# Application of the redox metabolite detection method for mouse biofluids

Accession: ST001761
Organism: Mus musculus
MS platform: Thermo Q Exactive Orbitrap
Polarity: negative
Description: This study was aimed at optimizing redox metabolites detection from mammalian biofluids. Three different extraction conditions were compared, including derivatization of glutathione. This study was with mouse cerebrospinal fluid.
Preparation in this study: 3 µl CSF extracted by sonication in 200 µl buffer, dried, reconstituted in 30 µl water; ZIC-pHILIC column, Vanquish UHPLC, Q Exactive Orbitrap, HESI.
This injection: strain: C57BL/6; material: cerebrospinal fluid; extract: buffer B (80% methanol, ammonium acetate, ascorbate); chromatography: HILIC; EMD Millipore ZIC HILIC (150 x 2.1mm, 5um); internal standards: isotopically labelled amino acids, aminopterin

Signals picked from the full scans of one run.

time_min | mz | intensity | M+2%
4.45 | 93.019 | 3.1e4 | -
4.45 | 94.977 | 2.9e4 | -
4.45 | 105.056 | 2.7e4 | -
4.45 | 111.057 | 2.2e4 | -
4.45 | 216.024 | 2.2e4 | -
4.45 | 92.026 | 2.2e4 | -
4.45 | 125.097 | 1.9e4 | -
4.48 | 214.036 | 1.1e5 | -
4.48 | 114.020 | 6.3e4 | -
4.48 | 252.074 | 2.5e4 | -
4.48 | 240.013 | 2.3e4 | -
4.50 | 105.019 | 1.2e5 | -
4.50 | 141.067 | 1.2e5 | -
4.50 | 250.057 | 1.1e5 | -
4.50 | 236.979 | 2.6e4 | -
4.50 | 203.020 | 2.5e4 | -
4.50 | 216.071 | 2.2e4 | -
4.53 | 216.052 | 1.8e5 | -
4.53 | 249.025 | 4.7e4 | -
4.53 | 172.026 | 3.8e4 | -
4.53 | 93.019 | 2.9e4 | -
4.53 | 133.945 | 2.2e4 | -
4.53 | 213.016 | 2.1e4 | -
4.55 | 206.067 | 2.7e4 | -
4.55 | 119.050 | 2.2e4 | -
4.55 | 151.077 | 2.2e4 | -
4.55 | 246.034 | 2.1e4 | -
4.55 | 123.009 | 2.0e4 | -
4.55 | 333.095 | 1.9e4 | -
4.58 | 166.018 | 9.2e4 | -
4.60 | 131.071 | 2.8e4 | -
4.63 | 334.897 | 1.9e4 | -
4.65 | 194.940 | 2.6e4 | -
4.65 | 152.983 | 2.4e4 | -
4.65 | 313.987 | 2.3e4 | -
4.65 | 163.040 | 2.2e4 | -
4.65 | 161.046 | 2.1e4 | -
4.65 | 197.958 | 2.0e4 | -
4.65 | 140.983 | 2.0e4 | -
4.68 | 112.988 | 1.7e5 | -
